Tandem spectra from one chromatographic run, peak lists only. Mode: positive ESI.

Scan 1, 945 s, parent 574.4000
389.2872 98
403.1951 8
529.3616 100
556.2824 22

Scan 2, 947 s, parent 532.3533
319.1084 5
375.1710 100
431.2336 81
487.2960 28
532.3531 5

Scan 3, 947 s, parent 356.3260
96.0572 6
166.0283 6
188.9070 6
227.1757 7
285.0091 48
286.0091 100
287.0064 33
320.2553 46

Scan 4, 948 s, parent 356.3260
130.0923 5
201.1472 5
227.2046 12
227.9315 6
255.0693 6
257.2844 6
259.2391 6
263.3131 5
267.2326 32
268.0973 65
269.0750 70
271.0843 9
293.1554 10
300.3710 10
311.2625 52
313.3351 60
320.3273 100
338.2825 25
339.3146 63
340.2079 8

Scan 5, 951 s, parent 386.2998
93.0821 77
95.0801 22
105.0881 43
109.1055 100
119.9568 36
125.0521 14
132.0397 49
178.1876 25
236.1154 62
244.1019 63
284.1275 32
343.9553 32
350.3136 46
368.2261 20

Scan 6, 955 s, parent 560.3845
497.5430 30
499.2454 17
500.5208 6
501.5173 5
502.3224 100
515.3497 23
524.4110 5
525.3942 6
542.5045 19
543.4213 24
551.1255 6

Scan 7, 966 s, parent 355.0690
266.9412 100
268.0236 7
281.1932 4
284.9663 4
337.2460 5
338.9916 8

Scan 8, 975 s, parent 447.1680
141.1214 5
176.9634 5
215.1851 11
223.0663 9
241.1096 10
259.0327 19
271.2755 9
279.0565 26
289.1966 8
335.1145 74
391.0824 100
431.1587 8

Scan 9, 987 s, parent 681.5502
172.1297 10
194.9488 19
212.1591 13
259.1692 12
276.2429 19
277.2052 14
278.2739 26
282.2492 40
294.2751 100
296.3017 9
328.2651 15
352.3133 28
353.3346 15
386.3178 12
449.3572 16
487.3481 14
505.4193 10
525.4810 18
581.4879 16
605.4943 16
623.5727 60
663.2947 19

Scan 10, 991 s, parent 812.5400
207.9357 75
605.6263 51
627.6132 53
645.8151 7
712.5184 4
714.7122 54
725.5608 100
726.2869 5
748.4186 5
752.3313 4
794.5417 17
795.5210 11

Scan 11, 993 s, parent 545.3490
104.1067 19
184.0728 100
185.0768 18

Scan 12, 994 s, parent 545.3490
184.1145 41
185.0669 8
441.3205 5
485.2498 100
487.8075 5
499.4214 6
500.4721 14
501.5181 7
513.4039 5
526.4894 13
527.4153 88
528.2395 21

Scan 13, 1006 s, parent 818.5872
183.9320 5
418.3689 4
465.4306 6
540.6973 6
553.7295 4
633.4984 100
634.3676 12
677.2875 9
699.5280 14
720.6328 14
731.6481 8
755.2416 5
772.4062 7
773.6161 23
774.3722 6
782.4224 8
800.6479 36

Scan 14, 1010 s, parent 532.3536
319.1083 5
375.1712 100
431.2338 78
487.2963 28
532.3543 5

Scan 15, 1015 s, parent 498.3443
104.1068 6
184.0729 100
185.0765 43
186.0772 33

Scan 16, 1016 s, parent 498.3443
183.9921 65
185.0040 36
185.9998 27
478.3545 5
480.3327 100

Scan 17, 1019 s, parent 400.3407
85.0009 5
239.1787 10
341.2317 88
400.3376 100

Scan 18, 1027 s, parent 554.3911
327.2328 4
413.3259 18
496.3602 100
509.4698 31
536.4611 9
537.4236 6

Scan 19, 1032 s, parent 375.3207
233.0828 5
263.0461 100
270.2424 5
319.1086 81

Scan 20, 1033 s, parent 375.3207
249.1913 7
319.0786 100
320.1716 15
357.2947 6

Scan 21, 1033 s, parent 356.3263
267.9971 5
268.9788 4
269.9785 6
285.0090 57
286.0092 100
287.0060 56
340.0404 5

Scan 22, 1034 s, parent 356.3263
267.0296 36
267.9498 100
269.1617 15
271.0186 6
285.8628 4
296.1534 16
299.3017 11
311.1348 4
338.3670 6

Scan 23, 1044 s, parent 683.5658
198.1605 50
212.1123 20
228.1328 26
230.2934 28
256.1894 20
269.0859 28
280.2426 62
294.2534 87
296.2306 22
354.3841 54
355.3249 14
386.4125 20
498.4731 33
507.4124 17
580.2695 29
585.4211 15
607.5568 62
625.4367 100
638.4224 19
648.5758 16
665.3628 21
666.6136 11

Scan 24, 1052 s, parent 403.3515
100.9818 4
128.9525 6
203.0460 5
274.9821 4
283.2615 29
284.2660 100

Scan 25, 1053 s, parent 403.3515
140.0485 6
197.1317 11
203.1995 5
269.2792 7
273.0512 6
283.2794 53
284.2633 100
288.1053 5
296.3153 6
311.2784 9
329.0906 98
339.3585 9
340.3671 16
341.3302 5
343.2694 9
345.2429 6
358.3459 42
368.3111 5
376.4246 10
384.7862 10
385.4489 75
386.3070 35

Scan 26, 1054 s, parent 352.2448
130.0986 5
150.1076 4
158.9876 10
165.0365 69
187.0965 9
192.1423 29
193.0956 65
194.1046 94
210.0135 21
211.9590 7
223.2765 10
238.0505 9
267.0156 5
282.0919 7
296.2719 14
306.2482 95
309.2574 8
324.0315 12
334.2938 29
350.3233 100

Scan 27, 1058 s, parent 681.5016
172.0416 20
194.9736 20
276.2762 23
277.3412 36
282.2075 17
294.3152 100
296.2333 22
310.3026 20
328.2120 26
352.2120 84
353.2838 25
496.5210 41
540.5070 20
583.5430 43
587.5313 33
605.5909 62
621.5328 21
622.8618 37
623.5508 87
636.6255 27
663.3736 64
664.5468 42

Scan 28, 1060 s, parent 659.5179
184.0193 6
310.2979 8
375.2818 6
394.2110 6
412.1586 6
459.2582 7
474.4158 8
518.2399 13
519.4548 11
559.7923 5
572.4432 11
583.6152 10
596.4006 6
598.3409 5
600.6785 17
602.1229 13
615.1730 8
623.3728 11
641.4017 38
642.5442 100
643.4152 6
650.8866 16

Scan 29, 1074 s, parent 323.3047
184.2116 8
209.8877 5
211.0046 5
212.0351 15
217.1364 7
220.9362 7
243.0616 11
268.2151 100
269.2130 8
307.3331 23
308.7441 7

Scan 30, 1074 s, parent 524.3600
104.1069 4
184.0730 100
185.0766 37
186.0774 25
524.3609 4

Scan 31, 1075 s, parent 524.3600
184.0068 66
185.0168 25
186.0403 20
339.3337 5
504.4362 4
506.3926 100

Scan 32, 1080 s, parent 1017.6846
478.4504 15
496.4076 100
504.3768 11
510.4294 9
522.4028 97
536.3776 7
625.4608 48
679.4468 6

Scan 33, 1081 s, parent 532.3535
431.2157 23
487.2849 100

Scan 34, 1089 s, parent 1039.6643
104.1069 94
146.9815 49
339.2887 20
459.2470 100
485.2628 96
518.3208 39
544.3362 52

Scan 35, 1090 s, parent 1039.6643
459.2602 14
485.2453 15
518.3610 93
536.4720 5
544.3930 100
625.5654 10

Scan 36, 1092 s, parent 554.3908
413.2864 100
496.3363 94
509.5269 7
536.4404 13
537.4292 4
554.3927 7

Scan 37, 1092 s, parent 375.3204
93.0697 5
104.0940 4
263.0462 38
270.1692 4
308.6668 5
319.1083 100
336.9981 4
350.1274 5

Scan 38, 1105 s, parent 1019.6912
104.1068 20
184.0728 100
185.0765 18
186.0774 5
496.3394 9
497.3442 10
498.3445 6

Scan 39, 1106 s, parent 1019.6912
478.4300 13
479.3004 16
480.4569 9
496.3453 98
497.3910 100
498.4064 31
504.4840 9
505.4481 10
506.4692 5
510.4099 9
511.3615 5
522.3788 94
523.4200 96
524.3524 33
537.3615 16
625.4832 52
626.6012 63
627.6013 22
679.4952 6
680.4712 9
959.5498 8
1000.7848 7

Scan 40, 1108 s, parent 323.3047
98.9941 11
123.0096 7
161.1625 12
162.9939 5
185.1165 14
191.0531 5
192.9660 6
194.1884 4
209.0639 16
210.8640 40
231.1542 13
263.7753 6
265.1887 5
267.0406 7
278.3402 100
279.1218 22
281.1491 14
290.2719 11
305.1947 93
306.2814 7

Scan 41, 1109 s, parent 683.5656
172.1635 26
198.1620 33
202.1344 12
210.1508 23
212.1631 12
228.2460 14
230.2207 10
256.1788 16
269.1581 18
276.2546 16
277.2257 12
280.2200 44
286.2388 14
294.2446 94
296.2925 16
354.3792 34
369.3210 11
386.3909 19
607.5709 26
625.4874 100
665.5235 12
666.5923 10

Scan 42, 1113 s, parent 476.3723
121.0852 9
135.1682 6
149.1728 8
163.1781 5
164.0797 5
293.2361 6
305.1953 13
319.2534 11
320.2973 7
333.2998 23
341.3276 7
347.2914 13
361.2874 5
415.2352 100
416.1985 13
417.3909 41
418.3825 6
420.4043 9
433.3175 63
434.1926 7
458.3309 22
459.3418 10

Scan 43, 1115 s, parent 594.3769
184.0244 89
453.5089 4
535.3130 100
536.3503 11
539.2083 4
576.4327 8

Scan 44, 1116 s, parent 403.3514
283.2625 33
284.2660 100

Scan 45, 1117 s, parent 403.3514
283.2470 36
284.2524 100
329.2032 13
340.3007 5
358.2910 11
385.3563 20

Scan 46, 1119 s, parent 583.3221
126.8702 5
128.9531 8
155.0099 35
167.9794 16
314.2779 9
341.3046 19
437.2029 66
498.2553 100

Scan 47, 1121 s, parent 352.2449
123.1174 17
165.0957 27
166.0446 7
193.2246 10
194.1301 36
210.1218 30
220.2094 10
225.0386 13
238.1062 18
241.2158 21
270.2769 14
279.2103 20
282.3497 12
306.3491 100
334.3642 55
335.2918 94
338.2459 15

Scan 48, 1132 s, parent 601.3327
262.0856 16
312.1741 12
336.2224 22
339.1604 13
341.2617 53
375.4415 15
390.2355 13
416.4729 15
431.3561 12
453.4796 12
461.5305 14
465.1910 13
487.1997 24
498.2283 25
509.3521 20
527.4359 56
538.2369 39
540.3215 19
541.2632 23
561.4191 15
583.4440 100
584.5665 35

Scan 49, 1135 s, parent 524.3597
183.9926 16
184.9647 9
185.9827 5
463.2278 9
504.4048 4
506.3873 100

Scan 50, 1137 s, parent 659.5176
184.0707 6
321.7155 9
334.3403 5
362.1844 5
393.2735 8
459.2947 83
460.3336 95
482.0421 6
518.4893 6
524.5077 5
574.3335 31
584.0979 5
587.7076 5
598.3030 21
599.2783 7
601.3592 10
615.2081 6
639.0520 6
641.5568 40
642.5694 100
647.8671 9
650.9274 37

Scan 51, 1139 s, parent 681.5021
172.1481 5
195.0284 5
282.3119 4
292.1411 18
310.2422 6
328.3183 5
352.3627 6
496.5731 9
545.4612 9
583.5369 6
584.7415 5
605.4693 10
622.2548 5
623.5359 100
624.2487 5
663.4409 20
672.3445 5
673.0313 22

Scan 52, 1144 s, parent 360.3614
100.1276 7
119.0989 100
157.1672 5
165.1942 4
242.2094 15
249.1812 7
271.2606 8
276.0862 6
300.3249 5
342.2909 21

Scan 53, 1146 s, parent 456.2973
313.2730 33
314.2763 21
315.2791 100

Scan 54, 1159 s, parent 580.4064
184.0956 7
439.3188 15
522.3956 100
562.4268 10

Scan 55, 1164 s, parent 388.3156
80.9867 10
93.0944 11
133.0461 26
159.1593 12
160.9930 10
163.0365 18
184.9635 13
203.0602 12
205.1441 13
227.1247 11
258.1581 10
259.1815 14
267.0230 11
285.1846 13
309.0971 17
328.3348 20
332.2069 63
342.0115 11
343.3198 54
352.3436 11
370.7107 23
371.3448 100

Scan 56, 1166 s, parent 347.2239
170.0602 12
206.0482 35
264.1356 51
330.1978 100

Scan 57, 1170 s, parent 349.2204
170.0279 11
207.0564 5
208.0241 33
265.1921 7
266.0956 43
331.1908 16
332.1908 100

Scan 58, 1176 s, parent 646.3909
184.0729 100
286.9897 26
287.9931 8
341.3036 16
465.2343 16
466.2374 53

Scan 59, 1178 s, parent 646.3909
183.9873 23
286.9913 8
465.2490 25
466.2404 100
505.3889 8
565.3617 5
583.3134 87
588.7172 9
601.4521 13
628.4606 17

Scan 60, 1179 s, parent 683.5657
172.0779 13
198.1603 8
210.0559 15
211.1240 6
228.0273 7
242.1728 8
276.2245 7
277.2256 8
280.3098 14
292.2690 10
294.1782 40
296.2688 15
316.2112 9
354.4382 14
369.3532 6
386.3656 14
498.3880 8
607.5394 22
624.6967 9
625.5126 100
627.3506 5
665.4637 9

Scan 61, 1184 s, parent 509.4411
106.8807 10
120.9660 12
147.1157 11
155.0100 100
159.0808 12
184.0732 21
189.1931 9
195.0032 13
205.2021 10
223.0510 49
241.0614 27
263.1122 9
275.7668 9
279.9488 10
321.0280 33
346.8983 10
368.2880 19
389.3024 26
397.0602 22
437.9845 10
453.1215 21
491.2644 11

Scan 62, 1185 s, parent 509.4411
230.1296 100
298.3599 5
368.3755 12
411.3655 5
422.3767 31
433.5216 21
451.3793 12
453.1549 34
491.4388 18
492.4771 5

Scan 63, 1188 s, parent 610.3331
149.0445 17
159.0645 5
167.0549 4
184.0720 5
221.0838 30
239.0941 17
281.0504 14
285.0089 30
299.0606 18
341.3053 5
355.0690 100
400.9842 10
415.0332 7
418.9956 6
425.3250 74
464.2227 11
525.2742 21
549.1311 6

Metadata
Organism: Mus musculus
Mass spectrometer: LTQ Orbitrap Velos
Material: brain cortex
Time: 2 days
Strain: C57BL/6J
Method: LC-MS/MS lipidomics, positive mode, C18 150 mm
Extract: MPLEx chloroform/methanol, lipid phase
Treatment: West Nile virus E218A mutant
Study: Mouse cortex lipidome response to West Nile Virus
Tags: omics, lipidomics, WNV
